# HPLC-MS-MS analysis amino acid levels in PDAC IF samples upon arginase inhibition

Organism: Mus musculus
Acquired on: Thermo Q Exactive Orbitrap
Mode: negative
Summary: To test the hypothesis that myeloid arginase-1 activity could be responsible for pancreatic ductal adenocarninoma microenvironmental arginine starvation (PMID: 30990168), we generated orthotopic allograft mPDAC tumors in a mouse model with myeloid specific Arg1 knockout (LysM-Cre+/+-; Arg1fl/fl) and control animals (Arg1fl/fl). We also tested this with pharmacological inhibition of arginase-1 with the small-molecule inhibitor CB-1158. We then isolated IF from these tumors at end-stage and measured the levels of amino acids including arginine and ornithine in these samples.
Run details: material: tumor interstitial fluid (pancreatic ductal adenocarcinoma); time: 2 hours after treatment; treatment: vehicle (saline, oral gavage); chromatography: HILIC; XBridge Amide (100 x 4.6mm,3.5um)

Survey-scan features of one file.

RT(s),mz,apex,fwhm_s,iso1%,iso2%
546,314.9803,9.9e4,16,-,-
546,276.8477,8.5e4,9,-,-
546,162.0490,7.6e4,14,-,-
546,157.9112,7.5e4,6,-,-
546,359.0279,7.1e4,13,-,-
546,289.9951,5.9e4,10,-,-
546,404.9169,5.7e4,10,-,-
546,149.0609,3.0e4,11,-,-
548,401.1306,8.4e5,16,18,-
548,338.9296,5.5e5,10,7,25
548,240.9522,4.0e5,13,-,-
548,168.9910,3.8e5,17,-,-
548,186.0174,3.0e5,19,-,-
548,436.9069,2.9e5,10,-,-
548,221.0667,2.8e5,27,-,-
548,328.9007,2.3e5,13,-,-
548,188.9995,2.0e5,16,-,-
548,97.9769,1.5e5,11,-,-
548,284.9785,1.3e5,13,-,-
548,356.9409,1.3e5,11,-,-
548,238.8918,1.3e5,11,-,-
548,454.9183,1.2e5,10,-,-
548,172.9858,1.2e5,16,-,-
548,128.9596,9.3e4,14,-,-
548,274.1044,8.0e4,10,-,-
548,499.1074,7.7e4,10,-,-
548,242.9501,6.0e4,9,-,-
548,281.0877,5.6e4,16,-,-
548,263.0774,4.8e4,13,-,-
548,452.9021,4.8e4,7,-,-
548,258.9639,4.7e4,11,-,-
549,96.9695,1.8e5,16,-,-
549,188.0050,1.4e5,17,-,-
549,359.0858,1.4e5,9,-,-
549,457.0626,8.6e4,9,-,-
549,263.0971,7.7e4,13,-,-
549,156.0787,7.2e4,9,-,-
549,366.9610,7.1e4,9,-,-
549,364.9451,6.0e4,11,-,-
549,212.0333,5.6e4,19,-,-
549,326.9892,5.4e4,7,-,-
549,330.8798,3.6e4,6,-,-
551,157.0453,3.6e5,19,-,-
551,261.1083,3.4e5,11,-,-
551,420.9328,2.5e5,9,-,-
551,190.0456,1.7e5,14,-,-
551,294.9604,1.6e5,7,-,-
551,392.9379,1.5e5,6,-,-
551,202.9388,6.0e4,9,-,-
552,141.0788,5.1e5,7,-,-
552,322.9556,5.0e5,10,11,13
552,229.0119,2.7e5,16,-,-
552,156.9701,1.6e5,10,-,-
552,314.9240,9.6e4,7,-,-
552,410.9040,8.2e4,7,-,-
552,396.9275,8.1e4,7,-,-
553,224.9783,5.2e5,11,-,-
553,404.9588,4.9e5,10,-,-
553,186.0382,1.8e5,11,-,-
553,483.1337,1.6e5,11,-,-
553,312.9264,1.6e5,9,-,-
553,214.9496,1.3e5,9,-,-
553,476.9330,1.1e5,6,-,-
553,366.9818,8.7e4,9,-,-
553,343.1124,8.1e4,11,-,-
553,89.0376,4.9e4,7,-,-
555,296.9525,2.7e5,13,-,-
555,486.9616,2.3e5,10,-,-
555,82.0032,2.1e5,7,-,-
555,351.0079,1.9e5,16,-,-
555,394.9299,1.9e5,9,-,-
555,253.0094,1.4e5,9,-,-
555,376.9638,1.2e5,11,-,-
555,298.9500,1.1e5,13,-,-
555,448.9850,9.5e4,6,-,-
555,458.9662,8.9e4,8,-,-
555,227.0648,8.9e4,9,-,-
556,323.0288,2.0e5,11,-,-
556,140.6723,1.3e5,9,-,-
556,94.9251,6.2e4,19,-,-
556,350.9867,5.9e4,6,-,-
558,360.9899,2.3e5,20,-,-
558,236.0652,2.1e5,16,-,-
558,141.8015,2.0e5,20,-,-
558,460.9589,1.9e5,11,-,-
558,269.0043,1.7e5,10,-,-
558,278.9864,1.6e5,11,-,-
558,311.0151,1.2e5,14,-,-
558,210.0387,1.2e5,10,-,-
558,254.0340,6.3e4,7,-,-
559,470.9879,5.3e5,10,-,-
559,223.0292,4.8e5,57,-,-
559,378.9561,3.1e5,11,-,-
559,245.0765,2.9e5,16,-,-
559,156.0278,2.3e5,37,-,-
559,212.0903,2.2e5,59,-,-
559,380.9529,1.5e5,13,-,-
559,433.0112,1.3e5,16,-,-
559,127.0401,9.3e4,24,-,-
559,327.0799,7.2e4,18,-,-
559,390.9838,7.0e4,7,-,-
559,127.0540,6.9e4,13,-,-
560,170.0436,5.9e5,51,-,-
560,196.0591,1.5e5,14,-,-
560,442.9929,1.4e5,13,-,-
560,69.0094,1.1e5,26,-,-
562,198.9754,5.7e5,57,-,-
562,96.9600,3.0e5,13,-,-
562,200.9727,2.6e5,31,-,-
562,200.9455,2.1e5,10,-,-
562,178.9635,1.8e5,7,-,-
562,305.2213,1.4e5,17,-,-
562,145.0507,1.1e5,9,-,-
562,219.1077,1.1e5,16,-,-
563,141.0058,7.3e5,30,-,-
563,141.0293,4.3e5,16,40,-
563,282.9483,1.5e5,11,-,-
563,140.6686,1.2e5,10,-,-
563,276.9920,1.1e5,14,-,-
563,60.0200,7.9e4,6,-,-
565,129.0058,2.2e5,18,-,-
565,304.9996,1.6e5,13,-,-
566,226.0277,1.3e5,40,-,-
566,126.9623,6.7e4,17,-,-
568,282.9757,2.9e5,55,-,-
568,215.0328,1.8e5,13,-,-
568,333.0593,1.3e5,11,-,-
568,102.9567,8.6e4,18,-,-
569,335.0339,5.4e5,49,-,-
569,444.9852,4.8e5,49,-,-
569,321.0807,2.6e5,14,-,-
569,76.2576,2.3e5,49,-,-
569,225.0615,2.0e5,11,-,-
569,141.3638,1.8e5,23,-,-
569,253.2173,1.1e5,54,-,-
569,269.0876,9.0e4,9,-,-
569,387.3024,8.3e4,8,-,-
569,281.9822,6.8e4,24,-,-
570,97.0265,1.2e5,36,-,-
570,252.0464,1.1e5,54,-,-
570,195.0514,7.6e4,32,-,-
570,61.0202,4.9e4,21,-,-
572,305.0049,6.1e5,49,-,-
572,223.0109,5.2e5,48,-,-
572,305.0087,4.2e5,48,-,-
572,82.0034,4.2e5,20,-,-
572,387.0004,3.9e5,48,-,-
572,417.0371,3.9e5,35,-,-
572,387.0055,2.7e5,17,-,-
572,387.0597,1.8e5,44,-,-
572,140.6727,1.8e5,16,-,-
572,304.8769,1.6e5,28,-,-
572,446.9824,1.6e5,45,-,-
572,96.7584,1.5e5,48,-,-
572,386.7455,9.8e4,42,-,-
572,387.3087,9.4e4,33,-,-
572,117.2596,6.7e4,13,-,-
573,362.9820,6.9e5,55,-,-
573,124.0075,3.7e5,13,-,-
573,222.8962,2.1e5,48,-,-
573,308.0310,1.9e5,34,-,-
573,305.1677,1.6e5,23,-,-
573,304.8254,1.5e5,25,-,-
573,387.2337,9.2e4,20,-,-
575,223.0054,2.4e5,57,-,-
575,198.0749,2.3e5,51,-,-
575,144.0245,2.2e5,61,-,-
576,141.0642,8.7e5,8,-,-
576,140.6680,1.6e5,16,-,-
576,463.0123,1.2e5,45,-,-
578,141.7987,3.1e5,25,-,-
578,223.1420,1.9e5,33,-,-
579,223.0314,7.3e5,55,-,-
579,140.2416,3.1e5,8,-,-
579,140.9859,2.1e5,27,-,-
579,390.0342,1.8e5,27,-,-
579,304.8816,1.4e5,44,92,-
579,472.0373,1.2e5,34,-,-
579,105.0457,1.0e5,38,-,-
580,127.9964,4.6e5,58,-,-
580,364.9790,2.4e5,52,-,-
580,374.0144,2.3e5,34,-,-
580,222.9287,2.1e5,28,-,-
580,142.0145,1.9e5,52,-,-
580,140.6109,1.0e5,34,-,-
580,139.6454,8.0e4,13,-,-
580,224.9781,7.0e4,7,-,-
582,82.0034,3.5e5,15,-,-
582,140.9917,1.4e5,35,-,-
582,305.0827,9.0e4,22,-,-
582,219.1076,8.9e4,27,-,-
582,304.9897,7.8e4,14,-,-
582,334.0499,5.9e4,11,-,-
583,156.9123,1.3e5,35,-,-
586,223.1437,2.0e5,28,-,-
586,428.0224,7.9e4,30,-,-
586,387.2338,7.7e4,30,-,-
588,222.8989,1.3e5,17,-,-
588,375.0153,7.5e4,18,-,-
589,141.0596,5.0e5,8,-,-
589,304.9997,1.8e5,34,-,-
590,140.8402,3.9e5,28,-,-
590,155.0324,1.6e5,54,-,-
590,223.3697,7.2e4,15,-,-
592,296.9528,6.3e4,34,-,-
593,140.9993,7.3e5,25,-,-
593,305.2221,1.6e5,18,-,-
593,129.0196,1.3e5,20,-,-
593,140.2366,1.1e5,13,-,-
593,387.3126,7.2e4,15,-,-
596,222.9306,1.6e5,24,-,-
596,304.8286,1.3e5,17,84,-
596,102.0277,6.6e4,20,-,-
596,89.0341,4.8e4,34,-,-
597,492.9905,2.2e5,27,-,-
597,140.6729,1.5e5,23,-,-
597,97.0265,8.5e4,27,-,-
597,305.0872,5.7e4,15,-,-
599,263.0125,8.5e5,36,10,-
599,141.1927,6.1e5,41,-,-
599,140.2393,5.9e5,6,-,-
599,141.8013,5.7e5,4,-,-
599,410.9878,2.9e5,25,-,-
599,387.0057,2.1e5,22,-,-
599,141.0411,2.0e5,13,-,-
599,223.0581,1.3e5,47,-,-
599,197.0486,9.6e4,27,-,-
599,142.0832,8.2e4,28,-,-
600,427.0192,5.5e5,41,-,-
600,82.0033,2.6e5,10,-,-
600,389.2912,2.0e5,77,-,-
600,304.8231,1.4e5,14,-,-
600,363.9855,9.7e4,37,-,-
600,210.0387,7.0e4,17,-,-
602,140.6680,1.2e5,8,-,-
602,196.0589,1.2e5,21,-,-
602,160.0613,1.1e5,50,-,-
602,247.0307,9.7e4,26,-,-
602,303.2331,6.2e4,48,-,-
602,116.0254,5.6e4,10,-,-
603,140.8432,1.9e5,28,-,-
603,346.0194,1.1e5,34,-,-
603,305.2178,1.0e5,17,-,-
604,141.0374,7.3e5,20,-,-
604,121.0301,2.2e5,7,-,-
606,140.9863,1.6e5,7,-,-
606,223.1085,1.0e5,9,-,-
607,253.2176,1.1e5,24,-,-
607,408.0032,7.3e4,17,-,-
607,122.0226,6.8e4,19,-,-
607,102.9567,6.0e4,17,-,-
609,140.0122,6.5e5,9,-,-
609,418.3260,3.1e5,60,-,-
609,181.0094,2.9e5,31,-,-
609,381.0096,1.4e5,34,-,-
609,364.9611,1.3e5,20,-,-
609,490.0061,4.8e4,6,-,-
610,140.9948,1.7e5,7,-,-
610,260.9756,1.5e5,26,-,-
610,140.9822,1.4e5,13,-,-
610,115.0595,7.9e4,140,-,-
610,446.9645,5.8e4,11,-,-
610,390.2946,5.2e4,16,-,-
611,178.9729,3.2e5,39,-,-
611,282.9579,1.1e5,30,-,-
611,326.0002,1.1e5,20,-,-
611,125.0434,1.1e5,13,-,-
611,328.9846,4.7e4,10,-,-
611,254.9609,4.3e4,28,-,-
613,222.0150,4.6e5,28,-,-
613,304.0181,1.6e5,17,-,-
613,278.9866,1.5e5,22,-,-
613,137.0279,6.7e4,6,-,-
613,201.0203,6.4e4,10,-,-
613,180.0880,5.7e4,12,-,-
613,344.9589,2.8e4,20,-,-
614,265.0749,5.4e5,11,-,-
614,143.9916,2.6e5,37,-,-
614,120.0166,1.6e5,20,-,-
614,180.0378,1.6e5,8,-,-
614,197.0487,1.1e5,10,-,-
614,222.0299,9.2e4,10,-,-
614,181.0717,7.1e4,20,-,-
614,187.0015,6.4e4,55,-,-
614,425.0808,4.1e4,15,-,-
616,99.0063,6.0e5,46,-,-
616,163.0736,4.7e5,14,-,-
616,154.0623,4.1e5,14,-,-
616,196.9943,2.9e5,9,-,-
616,299.0063,2.0e5,43,-,-
616,141.0389,1.9e5,14,-,-
616,323.0445,1.5e5,4,-,-
616,102.0559,7.8e4,258,-,-
616,165.0225,7.5e4,6,-,-
616,233.0303,6.3e4,22,-,-
616,227.0593,5.5e4,6,-,-
616,123.0614,5.4e4,72,-,-
616,197.0931,4.9e4,7,-,-
616,320.9717,3.7e4,7,-,-
617,222.0983,4.5e4,133,-,-
617,393.2778,2.5e4,6,-,-
618,121.0823,3.0e4,37,-,-
618,141.0488,2.8e4,13,-,-
618,233.1548,2.8e4,22,-,-
618,276.9498,2.0e4,31,-,-
620,146.9659,3.5e5,8,-,-
620,119.9470,2.4e5,10,-,-
620,174.0020,1.0e5,9,-,-
620,121.9440,9.1e4,10,-,-
620,146.9828,5.0e4,9,-,-
620,162.9398,2.9e4,6,-,-
620,140.6681,2.1e4,13,-,-
620,183.0067,1.7e4,9,-,-
622,217.0298,4.9e4,31,-,-
622,190.0357,2.9e4,34,-,-
622,101.9808,2.7e4,30,-,-
622,165.0670,2.5e4,88,-,-
622,240.0806,2.0e4,7,-,-
622,126.0198,1.9e4,19,-,-
623,141.0783,2.0e5,12,-,-
623,173.0092,1.4e5,126,-,-
623,89.0556,9.7e4,52,-,-
623,167.8777,7.4e4,59,-,-
623,169.8777,7.2e4,41,-,-
623,237.9887,7.1e4,45,-,-
623,114.9364,5.9e4,50,-,-
623,318.8582,4.4e4,13,-,-
623,226.0124,3.6e4,16,-,-
623,323.0290,2.1e4,16,-,-
623,135.9454,2.0e4,21,-,-
623,119.0392,1.8e4,13,-,-
624,140.9561,1.2e5,19,-,-
624,124.9994,4.7e4,39,-,-
624,74.9621,3.1e4,40,-,-
624,141.8013,2.9e4,13,-,-
624,268.9014,2.0e4,24,-,-
626,132.9530,1.6e5,10,-,-
626,158.9255,1.1e5,12,-,-
626,89.0024,8.8e4,9,-,-
626,212.9265,6.0e4,12,-,-
626,134.9503,4.3e4,9,-,-
626,203.1037,2.9e4,13,-,-
626,211.9311,2.1e4,21,-,-
626,262.9552,2.1e4,33,-,-
626,112.9880,2.0e4,45,-,-
627,137.0245,4.9e4,46,-,-
627,340.8404,3.4e4,9,-,-
627,136.1010,3.1e4,44,-,-
627,238.8916,2.7e4,18,-,-
627,130.0824,2.3e4,91,-,-
629,158.9393,6.0e4,18,-,-
629,122.0248,4.8e4,43,-,-
629,128.0528,2.0e4,28,-,-
629,127.9989,2.0e4,108,-,-
629,162.0491,1.8e4,91,-,-
630,125.9003,5.0e4,25,-,-
630,319.9922,3.0e4,39,-,-
630,97.0407,2.3e4,124,-,-
630,253.0929,2.2e4,77,-,-
630,218.1114,1.9e4,16,-,-
632,92.9280,2.0e5,89,-,-
632,94.9251,1.2e5,120,-,-
632,89.0339,6.7e4,12,-,-
632,197.9704,3.9e4,47,-,-
632,89.0157,3.6e4,9,-,-
632,151.0514,1.9e4,83,-,-
633,130.0920,2.6e4,24,-,-
633,173.1184,2.1e4,30,-,-
635,78.9593,2.2e5,45,-,-
635,121.0138,2.4e4,18,-,-
636,119.0171,7.1e5,16,-,-
636,88.9941,9.8e4,18,-,-
636,140.9981,7.4e4,12,-,-
636,89.0150,7.1e4,19,-,-
636,134.9486,3.1e4,41,-,-
636,285.2708,2.2e4,12,-,-
639,142.9987,1.6e5,45,-,-
639,125.9003,5.0e4,38,-,-
639,223.9967,2.8e4,68,-,-
639,398.0318,2.3e4,86,-,-
641,119.0304,2.8e4,60,-,-
641,133.0193,2.5e4,21,-,-
641,155.0084,1.9e4,11,-,-
641,269.2487,1.8e4,39,-,-
642,135.0301,7.2e4,30,-,-
642,274.1409,3.8e4,27,-,-
642,151.0263,2.5e4,11,-,-
642,119.0727,1.8e4,15,-,-
644,98.9718,6.7e5,20,-,-
644,89.0362,6.3e4,27,-,-
644,141.0356,5.6e4,11,-,-
644,324.0833,4.0e4,45,-,-
644,171.8744,2.2e4,44,-,-
644,298.9320,2.2e4,43,-,-
644,396.9838,2.1e4,56,-,-
644,118.0229,1.8e4,36,-,-
644,178.8402,1.7e4,20,-,-
645,86.0000,5.5e4,95,-,-
645,121.0137,2.7e4,11,-,-
647,217.9891,2.4e4,48,-,-
